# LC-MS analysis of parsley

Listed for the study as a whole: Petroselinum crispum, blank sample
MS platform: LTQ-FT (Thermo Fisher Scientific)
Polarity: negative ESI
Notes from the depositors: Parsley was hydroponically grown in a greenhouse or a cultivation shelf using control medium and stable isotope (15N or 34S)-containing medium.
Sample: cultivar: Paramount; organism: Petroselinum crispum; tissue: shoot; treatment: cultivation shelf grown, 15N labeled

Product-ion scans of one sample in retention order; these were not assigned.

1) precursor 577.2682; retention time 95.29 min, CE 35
• 164.9978,4
• 207.0431,8
• 224.9657,100
• 277.3413,17
• 278.1786,2
• 299.1912,96
• 299.9835,2
• 309.3544,1
• 311.1875,1
• 317.1148,6
• 357.2068,1
• 391.2726,1
• 469.5090,1
• 481.2921,1
• 492.4337,1
• 493.0957,4
• 513.0065,3
• 520.5944,4
• 521.6699,4
• 522.7249,1
• 533.2526,1
• 541.4366,1
• 559.4841,3

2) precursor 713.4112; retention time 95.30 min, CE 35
• 249.1183,3
• 277.3205,36
• 299.0946,3
• 353.4330,3
• 374.8288,2
• 388.3872,2
• 389.3081,3
• 407.1912,6
• 433.6833,3
• 455.3293,3
• 459.4142,10
• 461.1558,4
• 482.1428,3
• 495.4772,5
• 510.5596,2
• 513.2053,3
• 546.5120,2
• 554.3638,2
• 577.4839,8
• 586.9478,3
• 649.4512,8
• 651.3654,4
• 667.2130,100
• 669.3732,14
• 677.7548,3
• 681.3030,4
• 695.4023,21
• 696.9771,2

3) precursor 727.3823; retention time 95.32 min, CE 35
• 417.3566,17
• 457.3572,17
• 459.3994,18
• 471.5074,19
• 473.5045,28
• 477.1052,46
• 533.4086,23
• 585.4700,11
• 595.6494,27
• 599.5102,13
• 605.5178,12
• 608.6864,21
• 625.7238,69
• 637.3245,11
• 645.4394,14
• 665.5052,23
• 667.3391,47
• 669.4036,12
• 675.5406,25
• 682.2117,38
• 683.4656,33
• 685.2790,71
• 691.3304,88
• 692.3826,17
• 697.2676,36
• 707.5753,13
• 711.5817,100
• 713.5530,24

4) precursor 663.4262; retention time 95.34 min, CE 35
• 255.0630,5
• 311.3665,9
• 325.3348,16
• 335.0455,3
• 389.3812,5
• 393.1168,7
• 397.2711,4
• 399.1917,6
• 427.4811,5
• 431.4565,6
• 481.1786,5
• 487.5354,9
• 501.3229,6
• 540.8520,37
• 541.6009,22
• 559.5214,63
• 577.4828,26
• 579.4692,20
• 599.2906,16
• 601.9686,9
• 617.3328,100
• 618.0366,4
• 618.9544,12
• 621.3693,6
• 627.2567,17
• 643.1567,5
• 644.8839,25
• 646.0822,6

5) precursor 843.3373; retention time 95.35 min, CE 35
• 252.1064,11
• 281.0933,8
• 291.0790,6
• 292.3577,9
• 296.2724,6
• 341.2662,14
• 355.0016,7
• 428.3260,6
• 443.3557,79
• 487.3370,57
• 496.1505,6
• 521.7575,7
• 545.4412,22
• 587.1943,100
• 605.3425,9
• 635.2183,30
• 649.5340,7
• 653.2298,36
• 667.2891,87
• 701.8278,6
• 711.4921,7
• 724.4553,11
• 799.2425,11
• 801.4750,36
• 805.7003,6
• 806.8619,20
• 824.9986,11
• 828.7357,8

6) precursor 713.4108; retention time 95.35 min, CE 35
• 255.2428,5
• 278.2751,13
• 300.0458,8
• 388.0756,4
• 448.8544,5
• 456.3927,10
• 459.3032,13
• 460.2211,28
• 464.3647,5
• 465.6890,4
• 466.7054,5
• 470.3636,9
• 509.2350,11
• 577.9935,13
• 578.8052,5
• 581.1230,5
• 624.2888,4
• 648.3961,3
• 660.5833,19
• 668.1592,100
• 668.7816,13
• 682.5524,17
• 684.6912,10
• 696.2646,37
• 697.4551,3
• 699.2402,25
• 705.5052,7
• 710.7061,3

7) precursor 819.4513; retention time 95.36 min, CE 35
• 398.3633,4
• 436.5330,2
• 488.4861,8
• 539.2856,15
• 553.5103,5
• 557.4581,4
• 563.3544,7
• 567.0131,7
• 577.4628,5
• 586.7957,8
• 611.2277,7
• 631.8419,9
• 651.3540,7
• 661.6313,4
• 690.7014,4
• 726.6897,9
• 727.6713,20
• 745.5262,98
• 754.7790,8
• 759.0937,5
• 762.2042,11
• 773.4829,100
• 775.4173,38
• 777.3782,3
• 783.2317,7
• 800.3851,28
• 801.4697,35
• 802.4695,19

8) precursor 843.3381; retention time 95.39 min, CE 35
• 310.2913,13
• 319.1288,6
• 341.2470,6
• 347.1619,6
• 351.3836,14
• 354.8621,7
• 443.1796,64
• 459.2303,6
• 473.3386,8
• 487.3264,43
• 499.2424,9
• 516.4262,9
• 529.0045,7
• 545.2137,15
• 587.3251,95
• 605.5957,8
• 635.4952,8
• 667.4371,100
• 697.6761,11
• 719.5287,6
• 754.5856,6
• 770.0153,9
• 798.4604,6
• 801.1910,35
• 807.5124,7
• 816.6880,8
• 825.0633,8
• 826.8848,8

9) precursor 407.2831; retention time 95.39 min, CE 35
• 329.3436,1
• 343.4265,5
• 389.3601,100

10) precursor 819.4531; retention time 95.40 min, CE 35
• 289.0090,4
• 307.1569,11
• 326.0198,5
• 367.1909,10
• 399.1099,5
• 403.3927,8
• 545.2090,7
• 560.1584,4
• 579.6985,11
• 581.3074,27
• 588.4224,20
• 593.5458,20
• 606.7242,7
• 668.4339,6
• 686.8065,14
• 709.9783,7
• 726.4653,13
• 727.5756,52
• 745.5455,100
• 755.0948,13
• 756.1180,13
• 757.6650,6
• 773.4101,89
• 775.0296,17
• 782.7294,13
• 799.5502,5
• 801.3562,15
• 802.2001,17

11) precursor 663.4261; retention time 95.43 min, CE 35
• 215.1621,7
• 313.2227,7
• 393.6598,10
• 427.5051,5
• 445.4951,5
• 451.0009,6
• 465.0446,5
• 483.5872,35
• 501.3328,15
• 523.4726,9
• 541.4250,40
• 559.2386,41
• 577.6041,15
• 579.2764,7
• 581.2415,7
• 591.4083,6
• 594.1126,5
• 599.3892,37
• 616.7454,13
• 617.4164,100
• 619.3087,15
• 627.2888,9
• 634.0854,4
• 641.3113,6
• 645.4987,29
• 646.2057,10
• 647.1199,5
• 648.3452,10

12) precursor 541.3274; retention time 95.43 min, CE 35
• 481.3560,100
• 495.0539,1
• 505.5178,2
• 509.9672,1
• 523.5110,6

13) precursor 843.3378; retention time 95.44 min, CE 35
• 255.0151,9
• 257.1013,10
• 265.2279,9
• 304.1783,8
• 307.3048,11
• 310.1698,11
• 311.1055,11
• 325.2491,18
• 341.1735,16
• 355.3049,11
• 443.3591,36
• 472.4717,20
• 477.4949,11
• 479.1846,11
• 487.3012,54
• 545.4741,18
• 587.3694,59
• 605.4299,30
• 610.2317,17
• 615.9062,18
• 635.3777,29
• 653.3657,26
• 667.3642,100
• 758.5419,9
• 798.7798,28
• 799.5030,32
• 801.3425,54
• 825.3975,16

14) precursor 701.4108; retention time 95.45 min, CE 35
• 211.2107,2
• 248.9722,3
• 343.2376,8
• 429.1286,2
• 445.2113,3
• 447.2753,37
• 447.9813,8
• 448.7860,10
• 455.3538,3
• 461.2313,4
• 463.3035,3
• 465.4785,10
• 571.6949,8
• 601.1660,3
• 603.0876,9
• 617.3592,3
• 639.6485,9
• 654.9630,100
• 655.6456,39
• 657.5511,10
• 663.4215,7
• 665.4888,4
• 680.3080,14
• 681.2281,5
• 683.6685,56
• 684.7635,29
• 685.7485,42
• 686.8466,8

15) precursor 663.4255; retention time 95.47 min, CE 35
• 201.0208,3
• 272.1414,2
• 293.1630,3
• 377.4492,8
• 383.2899,3
• 389.0870,3
• 445.2911,7
• 483.3641,15
• 489.3634,3
• 491.3843,3
• 501.2057,15
• 511.1356,3
• 523.5606,18
• 541.3144,35
• 559.3937,73
• 577.3594,8
• 580.8527,3
• 587.7360,2
• 599.3005,30
• 599.9135,5
• 605.2521,7
• 617.2289,100
• 619.1304,3
• 627.4169,10
• 633.0652,3
• 645.3076,11
• 646.2386,2
• 647.1402,4

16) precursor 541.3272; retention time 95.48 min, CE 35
• 272.8094,1
• 439.4989,1
• 479.4034,2
• 481.3924,100
• 495.4371,2
• 523.4426,9
• 524.2861,1

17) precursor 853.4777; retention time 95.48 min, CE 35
• 343.1063,6
• 429.1228,17
• 522.2596,10
• 525.8550,4
• 551.3755,19
• 563.1946,14
• 565.4180,2
• 619.3740,8
• 621.4459,4
• 675.8489,2
• 696.2776,2
• 705.6710,20
• 717.5147,1
• 747.3593,11
• 769.0224,4
• 807.0518,100
• 807.7508,18
• 808.8006,10
• 809.8626,13
• 810.6552,6
• 822.7764,6
• 834.7645,11
• 837.6160,2

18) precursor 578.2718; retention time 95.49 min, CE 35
• 164.9214,5
• 207.0500,9
• 208.1491,3
• 209.1375,1
• 224.9279,100
• 226.0356,12
• 299.1227,98
• 300.0595,22
• 301.0903,5
• 318.0461,4
• 345.3513,1
• 381.3310,2
• 410.0811,3
• 423.2444,2
• 469.4541,3
• 472.3568,2
• 494.1562,6
• 514.0405,12
• 516.2087,1
• 522.7772,3
• 525.9035,2
• 533.7722,5
• 535.5601,9
• 541.6264,3
• 542.3946,2
• 559.6718,1
• 561.3495,8
• 562.3468,1

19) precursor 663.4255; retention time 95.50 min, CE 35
• 284.1454,4
• 352.1199,5
• 393.2985,12
• 410.3154,7
• 411.0549,5
• 450.1977,7
• 483.7532,9
• 484.4464,17
• 502.3161,31
• 505.5058,6
• 512.4982,3
• 524.4482,14
• 542.3591,51
• 558.6950,10
• 560.2403,78
• 572.3069,4
• 579.9801,3
• 591.4177,12
• 600.2131,8
• 602.2356,10
• 606.4638,3
• 607.1089,3
• 614.3588,4
• 618.4550,100
• 620.2991,6
• 628.5947,5
• 637.3159,9
• 646.0765,28

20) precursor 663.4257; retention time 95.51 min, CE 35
• 312.0765,4
• 363.6866,5
• 388.3913,3
• 405.2191,3
• 411.2272,5
• 483.6830,23
• 484.5260,21
• 501.9478,7
• 523.8665,15
• 524.5314,44
• 529.5724,6
• 541.4366,12
• 542.3721,31
• 559.6069,26
• 560.4023,66
• 591.0472,4
• 600.2103,26
• 601.6393,4
• 604.4745,12
• 605.9263,5
• 606.6336,4
• 617.3203,12
• 618.4025,100
• 627.6364,6
• 628.6431,4
• 645.5923,6
• 647.2500,5
• 649.2997,15

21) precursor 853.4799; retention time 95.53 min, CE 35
• 279.2209,6
• 311.2707,13
• 455.3221,18
• 478.9817,9
• 495.2282,7
• 526.4148,8
• 552.5817,3
• 557.6572,14
• 560.6917,4
• 568.0759,5
• 569.3128,18
• 582.3253,2
• 599.2696,29
• 616.6390,10
• 634.5099,19
• 635.4249,32
• 707.9273,6
• 770.0273,13
• 807.3897,100
• 809.5569,44
• 815.7824,20
• 817.6531,9
• 819.1905,22
• 825.1462,7
• 832.0303,15
• 834.0218,19
• 835.3380,14
• 849.7438,15

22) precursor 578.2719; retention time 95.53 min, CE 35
• 165.0172,3
• 206.9039,11
• 224.9470,100
• 226.0049,11
• 227.1155,4
• 269.1793,4
• 270.3197,2
• 285.1559,2
• 295.2228,2
• 299.1757,75
• 300.3762,11
• 301.0251,4
• 310.0508,2
• 317.1434,3
• 321.1689,2
• 405.2008,3
• 469.3145,2
• 493.1131,3
• 493.9597,4
• 504.1249,2
• 519.7183,3
• 522.5123,4
• 533.7416,3
• 534.4667,3
• 542.3721,3
• 560.3633,5
• 561.5641,3
• 563.3924,8

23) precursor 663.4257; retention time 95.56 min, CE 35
• 320.0104,2
• 333.3417,4
• 445.4561,5
• 483.5884,8
• 484.5879,13
• 502.0542,16
• 506.3697,6
• 524.3474,15
• 525.5840,3
• 534.4515,4
• 541.0507,5
• 542.1893,45
• 559.8837,29
• 560.5585,35
• 582.6432,7
• 588.3410,3
• 596.2504,4
• 599.0771,8
• 600.2501,50
• 602.9603,2
• 605.3470,2
• 618.0123,100
• 618.6741,40
• 627.5961,4
• 628.4271,4
• 646.3063,5
• 648.2287,3
• 649.1837,3

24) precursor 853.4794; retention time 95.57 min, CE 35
• 333.4105,4
• 379.1910,6
• 487.6604,3
• 553.2347,8
• 597.3909,10
• 598.8222,9
• 616.6454,5
• 634.9840,4
• 635.6234,15
• 638.6331,5
• 671.5167,9
• 711.7111,3
• 723.5196,3
• 741.5961,15
• 769.4797,3
• 777.5734,5
• 780.4019,7
• 789.5685,7
• 802.4965,8
• 806.5910,37
• 807.4492,100
• 809.5161,3
• 810.5682,8
• 816.7856,7
• 817.6553,8
• 832.9846,11
• 834.6010,20

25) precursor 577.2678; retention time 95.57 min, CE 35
• 164.9550,5
• 176.8093,2
• 189.0270,3
• 207.0854,16
• 225.0015,90
• 255.1912,2
• 278.2198,7
• 299.1489,100
• 300.1898,35
• 301.2090,4
• 325.1533,4
• 353.0293,5
• 433.4693,3
• 443.4811,3
• 493.2144,4
• 504.6830,2
• 515.5446,3
• 518.2561,7
• 522.4809,2
• 533.5672,4
• 534.2929,5
• 535.4367,11
• 542.3828,9
• 548.0620,2
• 559.5645,7
• 560.3666,7
• 561.5872,7
• 563.1013,6

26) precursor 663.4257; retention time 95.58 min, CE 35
• 353.1213,10
• 387.7017,11
• 442.5297,15
• 447.1342,5
• 467.2367,5
• 483.4764,5
• 525.2789,16
• 541.4435,6
• 542.8323,19
• 543.4840,24
• 561.3660,29
• 577.7844,5
• 579.6302,6
• 585.6682,21
• 593.4382,6
• 601.2313,42
• 602.7359,11
• 603.8365,11
• 609.1159,10
• 611.6481,5
• 617.3057,8
• 619.4498,100
• 620.7498,7
• 621.4099,29
• 629.3753,9
• 637.6362,11
• 647.1299,21
• 649.3027,16

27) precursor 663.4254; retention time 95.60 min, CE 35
• 285.0250,11
• 295.0019,16
• 320.8380,5
• 410.8202,8
• 418.9626,26
• 431.2944,6
• 447.2805,37
• 484.4429,5
• 485.7574,17
• 511.0909,10
• 542.5315,10
• 543.4889,57
• 551.3812,12
• 560.5848,5
• 566.5842,6
• 581.4340,23
• 601.2260,14
• 607.5695,11
• 619.1834,94
• 621.2068,45
• 623.0583,5
• 627.3031,6
• 629.4626,9
• 633.3301,7
• 647.1688,100
• 647.8411,8
• 649.2468,17
• 650.2986,8

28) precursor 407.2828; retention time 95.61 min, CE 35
• 329.3488,3
• 343.3999,7
• 389.3463,100

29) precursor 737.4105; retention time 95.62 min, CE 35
• 243.2398,2
• 249.1123,4
• 295.1322,2
• 305.7446,1
• 315.2581,10
• 417.4223,2
• 447.1390,2
• 453.1895,1
• 459.0530,2
• 475.4564,2
• 481.1895,2
• 513.1377,1
• 533.1376,5
• 571.5620,6
• 609.5082,1
• 618.3151,7
• 650.3840,2
• 653.0009,3
• 661.1404,2
• 667.2957,2
• 676.9102,1
• 683.0591,3
• 691.4037,100
• 698.8361,1
• 718.9256,7
• 719.6602,6
• 721.4160,4
• 735.5756,2

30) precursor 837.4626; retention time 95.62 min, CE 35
• 253.2776,12
• 277.2670,15
• 313.0529,3
• 465.4778,2
• 476.4924,5
• 509.3707,4
• 513.2455,11
• 538.4813,5
• 557.1690,4
• 563.5238,2
• 581.3327,4
• 626.8506,4
• 689.7109,2
• 703.7278,6
• 743.6826,8
• 751.2300,11
• 763.5206,4
• 773.7033,5
• 774.6146,8
• 775.5743,13
• 777.5117,3
• 790.4585,57
• 791.5884,100
• 793.5182,9
• 801.6485,3
• 802.5515,3
• 818.5257,3
• 819.2686,12

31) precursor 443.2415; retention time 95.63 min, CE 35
• 206.9226,6
• 249.1733,5
• 256.9039,15
• 275.3441,5
• 277.0474,9
• 293.1596,27
• 323.9312,8
• 349.3723,6
• 353.3293,22
• 357.4259,11
• 359.2582,8
• 361.6567,6
• 369.6884,19
• 374.0315,5
• 381.4555,35
• 387.4107,100
• 389.3979,15
• 390.6827,9
• 397.1219,22
• 399.2169,6
• 402.7288,8
• 407.3912,26
• 413.3429,8
• 422.9327,6
• 424.3366,22
• 425.2509,70
• 425.9510,19
• 428.9382,20

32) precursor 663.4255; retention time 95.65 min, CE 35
• 269.2701,5
• 333.3049,11
• 398.0019,3
• 410.8479,14
• 416.1971,6
• 420.8210,7
• 469.0942,6
• 473.1146,4
• 485.5873,3
• 525.6318,11
• 541.6213,12
• 543.3819,52
• 555.0518,4
• 560.1040,8
• 561.1859,24
• 577.5165,9
• 581.5538,9
• 583.6450,11
• 601.1776,17
• 607.1257,4
• 618.7034,36
• 619.3852,100
• 621.5739,23
• 624.6130,4
• 633.3244,5
• 647.5959,33
• 649.3755,47
• 650.3372,9

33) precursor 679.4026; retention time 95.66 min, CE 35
• 211.1184,36
• 249.2730,26
• 253.2118,10
• 325.3139,5
• 393.0172,5
• 401.1669,19
• 419.1610,15
• 429.3574,8
• 435.1348,5
• 447.2009,25
• 451.4377,6
• 461.5460,7
• 481.5757,17
• 509.1884,6
• 513.4203,26
• 557.4264,12
• 575.1777,16
• 579.5010,15
• 589.6406,8
• 595.5505,6
• 597.1087,14
• 615.2477,25
• 617.7914,5
• 633.1568,52
• 635.3443,100
• 659.2373,5
• 660.2483,7
• 661.5965,43

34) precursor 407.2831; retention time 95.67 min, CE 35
• 329.3324,2
• 343.4093,6
• 389.3246,100

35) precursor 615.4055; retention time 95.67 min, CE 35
• 201.1611,5
• 207.1577,6
• 287.3116,4
• 311.1776,8
• 325.2609,4
• 331.3012,5
• 378.1507,4
• 383.2662,4
• 391.2961,4
• 407.4981,4
• 419.4439,12
• 426.7463,4
• 435.4319,12
• 469.3052,12
• 473.7138,7
• 497.1249,4
• 513.5446,9
• 521.5825,6
• 539.3466,10
• 543.1065,7
• 556.9985,7
• 557.6132,11
• 561.8384,4
• 569.5318,8
• 570.8689,12
• 579.5375,49
• 597.4583,100
• 598.3539,5

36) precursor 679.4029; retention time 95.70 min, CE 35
• 211.2648,29
• 249.1593,35
• 253.0724,8
• 271.2836,10
• 277.3374,100
• 401.2447,34
• 411.0397,5
• 419.3408,18
• 429.2052,21
• 447.1290,16
• 451.5183,9
• 481.3511,5
• 485.3252,6
• 505.0786,6
• 513.0782,11
• 539.4290,7
• 557.3510,11
• 575.2258,10
• 579.3570,9
• 595.1903,5
• 606.0793,4
• 615.2937,58
• 616.5502,8
• 619.7314,6
• 633.3016,57
• 635.2373,88
• 648.0529,6
• 661.3041,19

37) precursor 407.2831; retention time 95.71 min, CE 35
• 329.3606,1
• 343.4091,6
• 389.3209,100

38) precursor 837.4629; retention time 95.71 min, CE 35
• 253.2225,11
• 292.3443,5
• 323.2295,8
• 377.3163,10
• 389.1318,5
• 389.7572,6
• 497.2636,10
• 513.0881,7
• 557.6384,11
• 561.2817,17
• 566.1249,10
• 583.5693,11
• 586.4946,8
• 604.1725,5
• 677.3510,4
• 709.8038,10
• 735.4366,10
• 774.8076,5
• 783.5238,8
• 790.5278,100
• 791.6230,91
• 801.7859,10
• 805.3680,9
• 807.5572,5
• 808.5643,25
• 819.1848,7
• 819.8323,32
• 829.2232,12

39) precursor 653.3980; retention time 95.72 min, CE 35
• 249.2273,23
• 277.2126,51
• 283.0535,83
• 341.6971,26
• 355.0930,27
• 367.0126,31
• 393.4486,57
• 402.9513,23
• 491.1689,45
• 509.3012,45
• 537.3556,48
• 549.1966,47
• 555.2285,25
• 567.3204,77
• 568.9373,48
• 581.4844,62
• 585.2389,36
• 589.0907,31
• 591.9360,43
• 592.8992,64
• 597.4562,45
• 609.3052,54
• 610.5403,29
• 617.6613,54
• 626.4395,68
• 635.3118,100
• 637.3300,43
• 638.6465,26

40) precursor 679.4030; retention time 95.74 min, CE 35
• 205.1800,3
• 211.2207,15
• 235.2874,3
• 253.0649,3
• 271.2139,6
• 277.3249,100
• 293.2047,3
• 401.1986,23
• 415.3854,4
• 419.1942,32
• 429.1809,5
• 443.3552,3
• 447.3798,8
• 461.3110,9
• 513.0919,11
• 539.6282,10
• 557.3478,4
• 591.7249,3
• 605.4355,5
• 614.9048,10
• 615.5898,15
• 617.1604,3
• 633.3665,36
• 635.2632,88
• 647.3447,3
• 652.5247,2
• 661.4150,8
• 662.6813,3

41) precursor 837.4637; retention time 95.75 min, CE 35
• 259.2206,4
• 295.2865,19
• 440.4579,8
• 455.4655,4
• 463.2565,4
• 523.4183,5
• 526.9121,4
• 541.4364,20
• 580.2438,8
• 584.2475,5
• 607.0565,13
• 611.5299,5
• 622.4366,5
• 650.5322,4
• 682.2239,7
• 701.8804,4
• 739.4517,7
• 755.5359,9
• 765.7792,4
• 781.7133,12
• 790.5923,100
• 791.5381,85
• 792.4252,29
• 798.7059,4
• 801.4949,13
• 818.5714,8
• 819.5828,24
• 820.5694,5

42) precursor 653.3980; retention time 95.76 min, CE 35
• 249.2969,20
• 277.0580,76
• 290.9330,18
• 310.2986,21
• 357.3421,19
• 387.2040,57
• 393.2567,40
• 415.8455,35
• 505.3082,19
• 509.2012,26
• 533.5963,23
• 563.8148,31
• 565.8210,40
• 569.2429,17
• 585.6281,19
• 589.5689,40
• 597.5649,28
• 599.5483,24
• 604.8845,26
• 605.7358,33
• 607.4985,66
• 609.1496,23
• 610.1691,100
• 615.7563,27
• 617.5844,17
• 621.4989,34
• 635.1990,57
• 637.4543,32

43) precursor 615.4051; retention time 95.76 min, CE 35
• 275.2156,5
• 341.4170,4
• 349.2647,4
• 353.2552,7
• 361.2502,4
• 387.2858,4
• 389.2294,8
• 399.3212,4
• 407.2269,4
• 433.8156,10
• 435.6690,6
• 448.7949,5
• 471.3951,5
• 495.1640,4
• 513.2967,5
• 519.4391,6
• 521.5726,5
• 524.4622,8
• 539.5244,32
• 553.5995,6
• 557.4253,49
• 561.5551,8
• 565.0563,6
• 569.5142,5
• 579.6392,70
• 586.7220,8
• 596.8152,11
• 597.4739,100

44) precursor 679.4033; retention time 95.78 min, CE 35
• 211.2045,20
• 250.2582,15
• 253.2260,14
• 277.3078,100
• 278.2182,60
• 380.2592,6
• 401.2353,7
• 402.3268,11
• 411.2816,7
• 415.0495,16
• 419.4018,19
• 420.2836,19
• 443.2960,7
• 447.4290,6
• 448.1546,9
• 452.3392,6
• 513.1114,24
• 513.8486,23
• 539.9742,8
• 557.8915,19
• 558.6115,9
• 594.1716,12
• 616.4418,37
• 619.7283,7
• 634.4156,23
• 635.4335,8
• 636.4431,74
• 662.0911,7

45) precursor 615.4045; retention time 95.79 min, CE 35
• 259.2018,5
• 281.2231,9
• 325.2746,5
• 329.2770,6
• 343.2645,7
• 346.9724,7
• 369.3876,5
• 385.4307,5
• 407.4655,8
• 419.2441,5
• 433.1953,14
• 435.3242,12
• 469.3769,9
• 471.2318,20
• 521.5806,8
• 523.5201,5
• 539.4875,29
• 551.2823,6
• 553.2354,18
• 557.3452,43
• 561.4242,16
• 564.6382,6
• 569.5477,5
• 570.9282,8
• 579.5942,62
• 587.0974,6
• 595.0261,5
• 597.5358,100

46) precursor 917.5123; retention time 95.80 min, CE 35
• 471.5750,4
• 493.7197,19
• 559.4009,22
• 591.3704,9
• 605.4374,6
• 663.1944,11
• 753.4948,72
• 771.6057,100
• 821.5417,37
• 825.1541,19
• 863.8232,23
• 871.4676,25
• 873.0109,42
• 881.4479,3
• 899.6040,24
• 908.0598,22

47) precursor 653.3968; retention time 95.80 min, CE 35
• 247.2011,24
• 277.7106,12
• 291.3369,11
• 315.2948,27
• 323.3262,47
• 325.3380,19
• 339.0016,12
• 341.2394,31
• 343.3666,13
• 393.0862,13
• 460.1678,9
• 483.1985,30
• 497.1884,24
• 507.6208,23
• 551.5406,25
• 553.3767,10
• 567.4045,44
• 573.9632,14
• 577.2222,18
• 591.9234,14
• 593.0539,11
• 597.4136,28
• 599.3680,50
• 607.4911,58
• 609.1540,9
• 617.5827,32
• 635.0532,100
• 638.2659,39

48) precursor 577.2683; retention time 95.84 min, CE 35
• 164.9487,3
• 207.0213,6
• 225.0673,87
• 226.0533,7
• 285.0812,4
• 299.1315,100
• 300.0217,3
• 317.0846,7
• 319.6548,7
• 367.0500,3
• 391.2469,5
• 392.4103,3
• 419.3983,2
• 469.3234,3
• 493.1443,22
• 497.8196,3
• 503.3220,5
• 508.8922,4
• 510.2615,3
• 513.2911,14
• 515.4417,5
• 520.7266,3
• 522.4184,5
• 530.8680,7
• 533.2963,11
• 537.1118,3
• 541.2695,20
• 559.3858,11

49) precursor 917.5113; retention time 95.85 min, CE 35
• 349.0657,23
• 415.3655,26
• 537.0926,17
• 587.1970,10
• 597.5746,13
• 637.3106,52
• 661.3549,32
• 668.1627,59
• 705.4962,19
• 753.3621,77
• 759.7247,17
• 771.8094,20
• 815.1743,89
• 843.4473,59
• 849.1916,15
• 857.7679,17
• 870.8443,28
• 873.3965,100
• 874.0078,18
• 876.2844,35
• 881.1696,43
• 899.1826,19
• 899.8000,12

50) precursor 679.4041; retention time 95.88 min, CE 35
• 211.1949,12
• 235.0520,6
• 249.0795,6
• 253.1684,7
• 277.2999,100
• 278.3277,80
• 321.8835,3
• 401.2492,26
• 402.4020,20
• 416.2325,11
• 419.0989,5
• 420.3701,16
• 430.5231,5
• 447.2488,10
• 481.1721,5
• 513.1218,10
• 514.1176,22
• 540.4199,5
• 558.4076,13
• 598.4768,4
• 605.8843,4
• 616.3603,4
• 634.4023,25
• 636.3553,32
• 644.1683,12
• 650.8606,6
• 661.9894,25
• 662.8936,9

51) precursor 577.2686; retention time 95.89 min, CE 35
• 164.9242,5
• 172.8574,3
• 211.1016,3
• 225.1009,100
• 225.9597,6
• 243.0248,4
• 285.2045,3
• 295.6891,3
• 299.1811,69
• 300.1965,8
• 320.3362,3
• 458.4799,5
• 475.1030,3
• 481.3503,7
• 489.4273,4
• 493.0895,20
• 509.5503,3
• 513.1214,20
• 520.4418,15
• 521.4288,13
• 523.3755,16
• 533.6290,4
• 541.2131,7
• 542.2881,8
• 545.4146,3
• 558.7395,6
• 559.3981,17
• 560.6827,6
